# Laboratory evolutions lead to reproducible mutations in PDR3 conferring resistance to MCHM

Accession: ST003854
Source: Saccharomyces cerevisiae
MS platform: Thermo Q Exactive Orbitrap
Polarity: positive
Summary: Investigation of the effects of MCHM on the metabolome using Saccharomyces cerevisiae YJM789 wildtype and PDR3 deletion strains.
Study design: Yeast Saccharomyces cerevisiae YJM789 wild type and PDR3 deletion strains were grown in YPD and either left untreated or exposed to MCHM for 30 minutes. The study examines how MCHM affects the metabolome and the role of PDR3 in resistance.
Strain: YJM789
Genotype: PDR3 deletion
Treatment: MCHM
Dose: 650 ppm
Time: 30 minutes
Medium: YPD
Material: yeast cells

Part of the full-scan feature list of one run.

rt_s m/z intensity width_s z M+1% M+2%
34 231.149 5.5e5 4 - - -
34 208.064 4.8e5 7 - - -
34 200.107 4.2e5 4 - - -
34 211.123 3.8e5 4 - - -
34 108.081 2.8e5 6 - - -
34 157.097 2.8e5 4 - - -
34 136.100 2.7e5 3 - - -
34 173.071 2.7e5 8 - - -
34 225.102 1.2e5 3 - - -
34 231.084 1.2e5 20 - - -
34 444.309 1.1e5 22 - - -
34 391.284 9.8e4 17 - - -
34 198.186 9.8e4 18 - - -
34 158.191 9.3e4 6 - - -
34 169.086 7.1e4 7 - - -
35 122.097 1.2e6 5 - - -
35 159.092 1.1e6 4 - - -
35 205.064 5.7e5 7 - - -
35 243.098 3.8e5 6 - - -
35 230.046 3.1e5 7 - - -
35 246.170 2.5e5 5 - - -
35 152.107 2.4e5 8 - - -
35 166.123 2.1e5 10 - - -
35 124.089 1.9e5 3 - - -
35 164.107 1.8e5 9 - - -
35 207.149 1.4e5 7 - - -
35 409.183 8.4e4 6 - - -
36 125.108 1.0e6 5 - - -
36 247.144 1.3e5 7 - - -
37 187.072 2.0e6 6 1 9 -
37 223.144 1.1e6 6 1 12 -
37 201.087 6.7e5 5 - - -
37 169.134 2.8e5 5 - - -
37 113.035 2.5e5 5 - - -
37 146.154 2.1e5 6 - - -
37 350.327 1.8e5 60 - - -
37 322.138 1.7e5 10 - - -
37 194.154 1.3e5 3 - - -
37 257.113 1.2e5 6 - - -
37 228.098 1.1e5 3 - - -
37 219.044 9.5e4 3 - - -
38 217.134 1.0e6 5 - - -
38 248.222 8.4e5 4 - - -
38 201.103 7.1e5 4 - - -
38 147.092 4.8e5 5 - - -
38 231.035 3.3e5 6 - - -
38 245.077 3.2e5 5 - - -
38 141.139 2.9e5 7 - - -
38 417.099 2.0e5 4 - - -
38 198.095 1.7e5 3 - - -
38 215.103 9.4e4 4 - - -
38 143.118 9.0e4 4 - - -
38 121.076 1.5e6 4 - - -
38 145.076 9.1e5 4 - - -
38 169.061 5.0e5 6 - - -
38 134.118 2.2e5 3 - - -
38 110.084 1.8e5 3 - - -
38 143.082 1.3e5 3 - - -
38 188.165 1.1e5 6 - - -
39 193.134 2.2e6 5 1 11 -
39 181.134 1.3e6 10 1 10 -
39 165.102 9.5e5 6 - - -
39 150.092 7.9e5 5 - - -
39 233.129 4.9e5 5 - - -
39 197.092 4.2e5 3 - - -
39 130.123 2.8e5 5 - - -
39 286.140 2.3e5 18 - - -
39 98.097 2.1e5 5 - - -
39 259.144 1.6e5 6 - - -
39 111.056 1.6e5 6 - - -
39 253.191 1.5e5 10 - - -
39 57.034 1.4e5 5 - - -
39 170.129 1.3e5 3 - - -
39 243.134 1.0e5 11 - - -
39 138.103 8.6e4 3 - - -
39 422.384 8.5e4 10 - - -
39 262.180 7.3e4 6 - - -
40 145.061 1.3e6 4 - - -
40 85.029 7.0e5 3 - - -
40 111.092 6.9e5 6 - - -
40 186.088 3.8e5 4 - - -
40 163.072 2.7e5 5 - - -
40 177.102 2.2e5 10 - - -
40 59.073 1.8e5 10 - - -
40 120.066 1.5e5 8 - - -
40 229.118 1.5e5 10 - - -
40 158.093 1.2e5 6 - - -
40 222.149 8.9e4 10 - - -
40 113.017 8.9e4 5 - - -
41 217.020 8.1e5 5 - - -
41 137.046 8.0e5 2 - - -
41 173.056 6.5e5 5 - - -
41 312.230 4.9e5 25 - - -
41 162.078 4.1e5 4 - - -
41 211.144 4.0e5 10 - - -
41 194.118 3.8e5 18 - - -
41 203.118 3.3e5 5 - - -
41 155.045 3.0e5 5 - - -
41 235.144 2.8e5 7 - - -
41 142.123 2.8e5 5 - - -
41 239.176 2.7e5 14 - - -
41 301.997 1.9e5 4 - - -
41 286.104 1.7e5 4 - - -
41 154.061 1.4e5 4 - - -
41 150.103 1.2e5 5 - - -
41 133.076 1.2e5 8 - - -
41 191.118 1.2e5 12 - - -
41 334.295 1.0e5 10 - - -
41 117.111 9.3e4 7 - - -
41 272.258 7.1e4 5 - - -
42 153.102 2.3e6 6 1 9 -
42 227.118 5.5e5 6 - - -
42 218.108 1.3e5 18 - - -
42 230.118 1.3e5 4 - - -
42 329.230 1.3e5 22 - - -
42 96.069 1.3e5 3 - - -
42 199.144 1.1e5 3 - - -
42 58.066 1.3e6 6 - - -
42 278.114 1.1e5 4 - - -
43 105.111 1.2e6 3 - - -
43 130.087 1.2e6 4 - - -
43 59.074 1.1e6 3 - - -
43 219.113 8.1e5 6 - - -
43 136.076 3.6e5 6 - - -
43 155.118 2.9e5 7 - - -
43 131.061 2.2e5 5 - - -
43 406.389 2.1e5 3 - - -
43 138.043 1.6e5 4 - - -
43 147.077 1.5e5 7 - - -
43 200.104 1.3e5 4 - - -
43 501.376 1.3e5 13 - - -
43 102.132 1.2e5 10 - - -
43 261.046 1.1e5 4 - - -
44 205.121 1.6e6 6 - - -
44 159.028 7.9e5 6 - - -
44 179.118 5.7e5 11 - - -
44 190.082 3.0e5 8 - - -
44 129.139 2.3e5 6 - - -
44 71.086 2.3e5 5 - - -
44 216.160 1.3e5 18 - - -
44 126.055 1.2e5 5 - - -
44 540.447 1.1e5 41 - - -
44 556.442 1.1e5 15 - - -
44 183.077 8.9e4 4 - - -
44 409.184 7.6e4 6 - - -
45 58.066 2.5e6 5 - - -
45 195.113 9.9e5 10 1 9 -
45 429.221 4.5e5 3 - - -
45 51.031 4.1e5 6 - - -
45 413.324 3.8e5 47 - - -
45 294.093 3.0e5 5 - - -
45 311.083 2.3e5 5 - - -
45 167.032 2.2e5 5 - - -
45 284.064 2.0e5 4 - - -
45 136.087 1.7e5 9 - - -
45 189.087 1.6e5 5 - - -
45 326.378 1.5e5 59 - - -
45 212.065 1.4e5 6 - - -
45 175.002 1.4e5 3 - - -
45 393.210 1.3e5 18 - - -
45 399.308 1.2e5 22 - - -
45 270.316 1.2e5 14 - - -
45 334.338 8.5e4 6 - - -
46 138.092 9.9e5 10 - - -
46 242.079 7.5e5 5 - - -
46 307.223 6.8e5 3 - - -
46 147.984 1.8e5 43 - - -
46 315.178 1.4e5 46 - - -
46 391.284 1.3e5 6 - - -
46 487.360 1.2e5 10 - - -
46 388.394 1.2e5 23 - - -
46 191.978 1.1e5 7 - - -
46 453.398 1.1e5 34 - - -
46 570.458 1.0e5 39 - - -
46 190.958 9.4e4 11 - - -
46 430.322 8.9e4 7 - - -
46 183.092 2.3e6 5 1 10 -
46 97.077 1.4e6 5 - - -
46 330.166 1.4e6 11 1 18 -
46 60.056 1.1e6 32 - - -
46 173.202 5.0e5 4 - - -
46 208.134 5.0e5 5 - - -
46 331.209 4.9e5 52 - - -
46 204.105 4.3e5 6 - - -
46 352.148 3.5e5 12 - - -
46 122.925 3.5e5 6 - - -
46 101.108 2.2e5 5 - - -
46 289.162 1.8e5 10 - - -
46 204.086 1.7e5 6 - - -
46 156.139 1.4e5 27 - - -
46 397.208 1.3e5 9 - - -
46 150.128 1.2e5 18 - - -
46 373.220 1.2e5 17 - - -
46 355.282 1.2e5 18 - - -
46 162.113 1.1e5 6 - - -
46 155.154 9.5e4 8 - - -
46 262.135 9.5e4 15 - - -
46 169.170 9.2e4 10 - - -
46 287.147 9.0e4 9 - - -
46 365.157 8.5e4 10 - - -
47 163.123 9.0e5 4 - - -
47 139.087 6.8e5 5 - - -
47 113.108 3.7e5 6 - - -
47 77.039 2.9e5 5 - - -
47 211.090 1.6e5 6 - - -
47 427.303 1.1e5 27 - - -
48 197.129 1.8e6 6 1 13 -
48 341.266 1.8e6 44 1 18 -
48 118.066 1.6e6 4 - - -
48 72.082 1.5e6 5 - - -
48 148.043 1.3e6 6 - - -
48 129.102 9.3e5 4 - - -
48 181.145 9.1e5 4 - - -
48 385.292 9.1e5 43 - - -
48 273.167 8.4e5 52 1 13 -
48 141.102 8.4e5 6 - - -
48 221.129 8.2e5 4 - - -
48 231.098 7.9e5 6 - - -
48 180.102 7.4e5 9 - - -
48 369.298 6.5e5 47 1 22 -
48 128.107 5.7e5 5 - - -
48 236.128 5.3e5 6 - - -
48 536.302 4.7e5 3 - - -
48 440.373 4.7e5 4 - - -
48 103.055 4.3e5 4 - - -
48 123.094 3.6e5 4 - - -
48 191.066 3.6e5 6 - - -
48 429.319 3.6e5 42 - - -
48 374.130 3.4e5 11 - - -
48 221.059 3.2e5 6 - - -
48 57.071 3.2e5 6 - - -
48 275.062 2.8e5 4 - - -
48 225.160 2.8e5 6 - - -
48 192.102 2.0e5 4 - - -
48 233.129 1.6e5 6 - - -
48 389.251 1.6e5 41 - - -
48 443.334 1.5e5 46 - - -
48 106.050 1.3e5 4 - - -
48 345.189 1.0e5 11 - - -
49 124.076 1.6e6 5 1 7 -
49 261.131 7.0e5 52 - - -
49 280.166 1.6e5 5 - - -
49 184.108 1.6e5 4 - - -
49 473.345 1.4e5 40 - - -
49 542.354 1.0e5 30 - - -
49 344.316 9.9e4 14 - - -
49 284.170 9.5e4 14 - - -
49 169.134 8.9e4 6 - - -
49 172.133 8.8e4 3 - - -
50 100.113 2.2e6 8 1 7 -
50 109.076 5.3e5 5 - - -
50 181.097 4.3e5 6 - - -
50 305.157 3.8e5 48 - - -
50 147.115 3.8e5 5 - - -
50 149.056 2.1e5 6 - - -
50 87.045 1.7e5 6 - - -
50 74.095 1.6e5 13 - - -
50 245.129 1.5e5 6 - - -
50 443.298 1.1e5 13 - - -
50 132.003 1.1e5 7 - - -
50 166.087 2.5e6 6 1 9 -
50 155.129 2.4e6 5 1 8 -
50 133.076 2.2e6 4 1 7 -
50 99.092 2.1e6 4 - - -
50 202.144 1.6e6 6 1 10 -
50 217.105 1.4e6 55 - - -
50 188.128 1.1e6 6 - - -
50 229.155 1.0e6 5 - - -
50 124.087 1.0e6 4 - - -
50 207.113 4.6e5 6 - - -
50 265.097 4.0e5 4 - - -
50 107.967 3.7e5 12 - - -
50 355.246 2.6e5 51 - - -
50 237.135 2.6e5 5 - - -
50 148.994 2.3e5 10 - - -
50 195.161 2.2e5 6 - - -
50 295.152 1.7e5 55 - - -
50 313.234 1.4e5 39 - - -
50 249.108 1.2e5 6 - - -
50 271.090 1.2e5 5 - - -
50 152.107 1.1e5 7 - - -
50 271.152 1.0e5 44 - - -
50 289.126 9.9e4 21 - - -
51 241.155 8.2e5 8 1 12 -
51 146.093 3.9e5 5 - - -
51 219.113 3.7e5 8 - - -
51 173.079 3.1e5 33 - - -
51 383.192 2.2e5 10 - - -
51 399.272 2.2e5 49 - - -
51 386.296 1.7e5 45 - - -
51 215.139 1.7e5 12 - - -
51 189.102 1.5e5 9 - - -
51 114.103 1.4e5 4 - - -
51 404.264 1.4e5 13 - - -
51 708.512 1.4e5 12 - - -
51 199.144 1.3e5 5 - - -
51 711.393 1.3e5 13 - - -
51 405.174 1.2e5 7 - - -
51 231.084 1.1e5 13 - - -
51 548.379 1.1e5 8 - - -
51 397.183 7.3e4 5 - - -
52 223.144 3.1e5 6 - - -
52 213.102 2.8e5 4 - - -
52 142.123 1.3e5 6 - - -
52 330.337 1.2e5 10 - - -
52 88.088 1.1e5 11 - - -
52 546.400 1.0e5 14 - - -
52 283.166 9.5e4 6 - - -
52 581.256 8.6e4 6 - - -
53 144.081 1.3e6 4 - - -
53 106.069 1.2e6 4 - - -
53 161.108 8.5e5 4 - - -
53 225.124 7.8e5 7 - - -
53 160.108 6.4e5 3 - - -
53 164.093 4.9e5 4 - - -
53 89.043 4.0e5 4 - - -
53 379.159 3.5e5 9 - - -
53 206.103 2.6e5 9 - - -
53 229.141 2.1e5 45 - - -
53 125.071 2.0e5 10 - - -
53 227.139 1.7e5 16 - - -
53 168.102 1.7e5 15 - - -
53 145.076 1.5e5 8 - - -
53 218.108 1.3e5 27 - - -
53 311.147 1.3e5 13 - - -
53 602.463 1.1e5 10 - - -
53 311.220 9.8e4 13 - - -
53 126.103 9.3e4 18 - - -
53 224.129 8.7e4 5 - - -
54 137.071 1.1e6 4 - - -
54 156.113 8.8e5 5 - - -
54 357.177 7.5e5 8 1 16 -
54 174.124 7.0e5 4 - - -
54 85.077 5.9e5 9 - - -
54 460.270 5.4e5 11 1 33 -
54 302.306 4.9e5 6 - - -
54 100.088 4.9e5 5 - - -
54 215.126 4.2e5 51 - - -
54 346.223 2.7e5 9 - - -
54 231.113 2.5e5 6 - - -
54 329.157 2.0e5 15 - - -
54 191.082 1.4e5 6 - - -
54 171.113 1.4e5 12 - - -
54 383.277 1.4e5 33 - - -
54 119.061 1.3e5 10 - - -
54 314.208 1.3e5 4 - - -
54 369.189 1.2e5 12 - - -
54 313.162 1.0e5 12 - - -
54 336.202 1.0e5 12 - - -
54 185.129 1.0e5 10 - - -
54 246.207 1.0e5 4 - - -
54 362.217 8.9e4 10 - - -
54 443.225 8.1e4 8 - - -
54 228.098 1.7e5 4 - - -
54 297.102 1.6e5 3 - - -
54 433.242 1.0e5 13 - - -
54 324.202 9.5e4 9 - - -
54 380.228 9.3e4 10 - - -
54 323.147 8.4e4 6 - - -
55 191.049 7.5e5 4 - - -
55 158.154 6.4e5 8 - - -
55 184.097 5.7e5 4 - - -
55 80.949 3.6e5 20 - - -
55 258.109 2.6e5 9 - - -
55 152.071 2.5e5 7 - - -
55 201.233 1.8e5 6 - - -
55 167.082 1.6e5 10 - - -
55 176.071 1.6e5 3 - - -
55 161.071 1.6e5 8 - - -
55 158.118 1.5e5 35 - - -
55 221.015 1.5e5 4 - - -
55 418.244 1.1e5 8 - - -
55 318.191 1.1e5 12 - - -
55 300.290 1.1e5 14 - - -
55 227.103 1.0e5 4 - - -
55 340.223 1.0e5 7 - - -
55 376.233 1.0e5 10 - - -
55 408.259 9.9e4 9 - - -
55 316.151 8.7e4 4 - - -
56 81.034 1.3e6 5 - - -
56 194.068 6.8e5 5 - - -
56 169.097 6.7e5 8 - - -
56 90.092 6.0e5 13 - - -
56 252.012 4.5e5 4 - - -
56 205.097 3.7e5 6 - - -
56 177.051 3.6e5 5 - - -
56 98.061 3.1e5 5 - - -
56 127.087 1.8e5 10 - - -
56 154.038 1.8e5 3 - - -
56 284.124 1.7e5 6 - - -
56 283.073 1.7e5 3 - - -
56 388.254 1.7e5 29 - - -
56 358.161 1.6e5 7 - - -
56 194.054 1.5e5 3 - - -
56 197.005 1.5e5 3 - - -
56 352.233 1.2e5 13 - - -
56 448.291 1.2e5 13 - - -
56 141.091 1.1e5 10 - - -
56 341.157 8.8e4 10 - - -
56 320.207 8.3e4 8 - - -
